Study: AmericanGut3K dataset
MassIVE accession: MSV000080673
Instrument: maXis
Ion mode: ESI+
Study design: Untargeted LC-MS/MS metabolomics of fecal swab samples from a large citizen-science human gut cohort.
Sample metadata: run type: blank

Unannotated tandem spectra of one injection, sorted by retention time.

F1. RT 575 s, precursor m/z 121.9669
**Top, >60%** 121.968, 122.074, 122.095
**High, 25-60%** 121.060, 121.078

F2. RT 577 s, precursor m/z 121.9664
**Top, >60%** 121.966
**High, 25-60%** 95.065
**Mid, 5-25%** 83.062, 105.071

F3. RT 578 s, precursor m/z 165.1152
**Top, >60%** 124.088
**High, 25-60%** 165.111
**Mid, 5-25%** 83.061, 148.086
**Low, <5%** 82.067, 83.088, 122.076, 124.007, 124.116, 125.082, 125.107, 132.086, 147.091, 149.071

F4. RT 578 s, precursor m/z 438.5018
**Top, >60%** 438.501
**Mid, 5-25%** 98.983, 147.017, 190.020, 258.002
**Low, <5%** 99.116, 121.067, 203.129, 211.056, 266.860, 306.115, 325.836, 386.167, 436.363

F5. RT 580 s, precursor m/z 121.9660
**Top, >60%** 121.966, 122.095
**High, 25-60%** 121.055, 122.062

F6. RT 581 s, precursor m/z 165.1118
**Top, >60%** 124.088
**High, 25-60%** 165.115
**Mid, 5-25%** 83.062, 125.075, 148.087, 150.133
**Low, <5%** 123.091, 124.116, 147.089

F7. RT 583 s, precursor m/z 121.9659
**Top, >60%** 104.053, 121.966

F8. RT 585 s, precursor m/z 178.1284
**Top, >60%** 95.060, 119.053, 149.082, 161.107
**High, 25-60%** 161.081

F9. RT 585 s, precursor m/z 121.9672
**Top, >60%** 121.966
**High, 25-60%** 83.063

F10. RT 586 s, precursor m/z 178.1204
**Top, >60%** 178.124
**Mid, 5-25%** 91.056, 95.059, 119.046, 120.057, 137.085, 161.106

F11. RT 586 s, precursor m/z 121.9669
**Top, >60%** 121.968
**High, 25-60%** 105.066
**Mid, 5-25%** 83.062

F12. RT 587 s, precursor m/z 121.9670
**Top, >60%** 121.967
**Mid, 5-25%** 80.937

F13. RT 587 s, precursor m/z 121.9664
**Top, >60%** 121.076, 121.965
**High, 25-60%** 122.098

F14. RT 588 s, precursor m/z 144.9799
**Top, >60%** 121.966
**High, 25-60%** 131.961, 144.981
**Mid, 5-25%** 85.040
**Low, <5%** 133.960

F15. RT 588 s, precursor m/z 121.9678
**Top, >60%** 121.966
**High, 25-60%** 106.063

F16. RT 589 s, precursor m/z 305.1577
**Top, >60%** 305.157
**Mid, 5-25%** 91.056, 190.019, 303.142
**Low, <5%** 87.971, 168.038, 170.026, 180.052, 191.016, 212.244, 237.114, 262.158, 288.741, 303.192

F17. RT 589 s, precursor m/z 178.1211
**Top, >60%** 178.123
**Mid, 5-25%** 96.049, 119.050, 136.079, 136.101, 137.032, 152.124, 160.071, 161.080
**Low, <5%** 120.051, 159.087

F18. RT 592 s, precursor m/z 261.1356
**Top, >60%** 90.978
**High, 25-60%** 78.974, 157.161, 242.981

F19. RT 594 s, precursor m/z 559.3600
**Top, >60%** 90.977, 158.965, 190.019, 233.031, 556.460
**High, 25-60%** 141.858, 257.019, 267.158, 280.948, 304.861, 310.835, 513.370, 515.305, 556.559

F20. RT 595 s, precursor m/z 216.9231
**Top, >60%** 80.946
**High, 25-60%** 90.979, 137.108, 144.057, 163.102, 171.949, 174.079, 178.094, 201.110, 215.088

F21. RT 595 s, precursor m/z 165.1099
**Top, >60%** 124.087, 165.112
**Mid, 5-25%** 83.063, 107.062, 125.072, 146.886, 147.088, 148.085, 149.089
**Low, <5%** 81.043, 90.983, 123.080, 147.066, 163.096

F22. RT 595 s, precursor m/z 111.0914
**Top, >60%** 111.092
**Mid, 5-25%** 106.016

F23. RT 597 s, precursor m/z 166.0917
**Top, >60%** 124.088
**Mid, 5-25%** 83.063, 84.047, 125.088, 148.089
**Low, <5%** 95.054, 106.067, 109.044, 122.070, 123.083, 149.076

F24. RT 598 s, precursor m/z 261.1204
**Top, >60%** 90.978
**High, 25-60%** 94.043, 123.043, 148.011, 191.155, 233.173
**Mid, 5-25%** 160.102, 188.082, 202.072, 203.031, 259.110

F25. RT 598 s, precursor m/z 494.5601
**Top, >60%** 494.567
**High, 25-60%** 158.964
**Mid, 5-25%** 90.977, 437.204, 492.548
**Low, <5%** 179.172, 269.295, 358.958, 381.147, 396.144, 446.995, 469.157, 472.806, 492.390

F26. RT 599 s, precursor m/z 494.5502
**Top, >60%** 158.965
**High, 25-60%** 87.977, 175.146, 492.552
**Mid, 5-25%** 90.956, 90.978, 156.955, 184.893, 191.027, 261.033, 308.673, 326.887, 431.955, 437.214

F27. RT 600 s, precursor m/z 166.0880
**Top, >60%** 124.087
**Mid, 5-25%** 84.047, 125.084
**Low, <5%** 85.044, 96.065, 123.092, 125.066, 137.103, 148.087, 149.094, 151.012

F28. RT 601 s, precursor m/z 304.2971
**Top, >60%** 304.300
**High, 25-60%** 212.239
**Mid, 5-25%** 87.977, 91.056, 168.035, 168.068, 170.029, 189.031, 190.020, 191.023, 258.011, 263.139, 285.807, 302.305

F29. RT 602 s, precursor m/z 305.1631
**Top, >60%** 212.235
**High, 25-60%** 92.061, 168.040, 190.028, 238.920, 248.141, 303.107, 303.137
**Mid, 5-25%** 81.066, 105.003, 151.009, 155.964, 213.240, 215.002

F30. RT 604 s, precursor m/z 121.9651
**Top, >60%** 121.965
**Mid, 5-25%** 83.062

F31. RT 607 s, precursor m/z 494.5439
**Top, >60%** 158.963
**High, 25-60%** 162.999
**Mid, 5-25%** 147.014, 191.061, 233.025, 288.953, 310.828, 326.878, 424.957, 435.280, 436.237, 459.812, 491.388, 492.565

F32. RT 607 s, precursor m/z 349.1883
**Top, >60%** 349.183
**Mid, 5-25%** 147.016, 266.120, 268.071, 269.747, 305.984
**Low, <5%** 218.110, 245.175, 251.145, 283.121, 347.171

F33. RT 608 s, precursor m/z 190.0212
**Top, >60%** 104.008
**High, 25-60%** 87.979
**Mid, 5-25%** 107.061, 108.910, 109.079, 111.088, 122.022, 130.028, 137.096, 144.106, 147.011, 150.117, 167.938

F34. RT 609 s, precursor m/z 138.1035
**Top, >60%** 138.103
**Mid, 5-25%** 96.080, 97.086, 121.076

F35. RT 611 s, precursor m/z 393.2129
**Top, >60%** 158.963, 168.037, 226.950, 391.181
**High, 25-60%** 90.977, 99.080, 111.117, 162.995, 213.043, 226.921, 227.070, 326.053, 337.096, 345.231

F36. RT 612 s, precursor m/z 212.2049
**Top, >60%** 212.201
**High, 25-60%** 152.006
**Mid, 5-25%** 82.031, 83.087, 150.065, 151.108, 156.075, 168.076, 173.092, 179.107, 195.001, 196.124
**Low, <5%** 170.024, 198.094

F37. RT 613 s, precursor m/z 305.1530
**Top, >60%** 305.156
**Mid, 5-25%** 168.037, 190.021, 212.239
**Low, <5%** 109.074, 113.057, 147.016, 169.034, 179.966, 214.996, 258.002, 258.993, 282.040, 303.232

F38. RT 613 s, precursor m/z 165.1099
**Top, >60%** 124.088
**High, 25-60%** 165.113
**Mid, 5-25%** 83.063, 125.092, 148.089
**Low, <5%** 123.079, 123.096, 125.071, 149.032

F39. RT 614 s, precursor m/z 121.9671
**Top, >60%** 121.967
**Mid, 5-25%** 122.073, 122.099, 122.111

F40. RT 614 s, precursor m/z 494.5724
**Top, >60%** 158.965, 492.525, 492.558
**High, 25-60%** 90.979, 104.008, 147.015, 147.115, 152.007, 177.012, 222.979, 226.952, 326.879, 370.006, 424.930

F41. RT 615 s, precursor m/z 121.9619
**Top, >60%** 121.968
**High, 25-60%** 120.986, 122.070
**Mid, 5-25%** 122.099

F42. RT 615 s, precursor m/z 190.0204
**Top, >60%** 104.010
**Mid, 5-25%** 87.020, 87.980, 123.018, 147.013, 150.106, 164.121, 171.999, 173.086, 190.018
**Low, <5%** 172.084, 188.121

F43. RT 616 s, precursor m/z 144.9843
**Top, >60%** 121.967
**High, 25-60%** 144.982
**Mid, 5-25%** 131.962
**Low, <5%** 123.965

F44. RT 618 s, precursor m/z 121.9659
**Top, >60%** 121.967
**Mid, 5-25%** 121.997, 122.067, 122.097

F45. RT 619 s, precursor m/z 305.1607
**Top, >60%** 91.057, 168.037, 190.016, 212.233, 303.142
**High, 25-60%** 90.977, 104.010, 105.006, 113.060, 170.030, 177.984, 235.103, 258.004
**Mid, 5-25%** 171.999

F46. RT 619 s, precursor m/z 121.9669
**Top, >60%** 121.967
**Mid, 5-25%** 121.076, 122.094

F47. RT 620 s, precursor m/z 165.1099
**Top, >60%** 124.087, 165.112
**Mid, 5-25%** 107.061, 125.073, 149.110
**Low, <5%** 84.044, 123.097, 124.113, 148.086

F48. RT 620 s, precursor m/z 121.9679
**Top, >60%** 121.967
**Mid, 5-25%** 80.827

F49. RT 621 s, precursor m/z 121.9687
**Top, >60%** 96.075

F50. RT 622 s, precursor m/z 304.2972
**Top, >60%** 304.297
**High, 25-60%** 104.008, 168.038
**Mid, 5-25%** 87.976, 132.082, 155.015, 174.102, 189.998, 190.019, 212.232, 213.246, 247.123, 258.003, 302.309

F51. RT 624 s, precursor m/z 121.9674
**Top, >60%** 121.967
**Mid, 5-25%** 103.956

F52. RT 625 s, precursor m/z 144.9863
**Top, >60%** 121.967
**High, 25-60%** 131.962, 144.982
**Low, <5%** 85.039

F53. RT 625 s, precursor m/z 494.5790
**Top, >60%** 158.966, 429.029, 450.979, 452.985, 492.546
**High, 25-60%** 90.978, 105.005, 119.087, 146.892, 150.090, 242.090, 270.320, 435.228, 449.194

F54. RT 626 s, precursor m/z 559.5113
**Top, >60%** 559.520
**Mid, 5-25%** 204.129, 219.007, 311.304, 316.970, 343.957, 349.273, 421.835, 512.374, 513.093, 515.333, 556.431, 557.436, 557.535

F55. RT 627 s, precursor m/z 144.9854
**Top, >60%** 121.967
**High, 25-60%** 131.962, 144.983
**Low, <5%** 122.968

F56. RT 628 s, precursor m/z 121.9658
**Top, >60%** 121.966
**Mid, 5-25%** 83.063
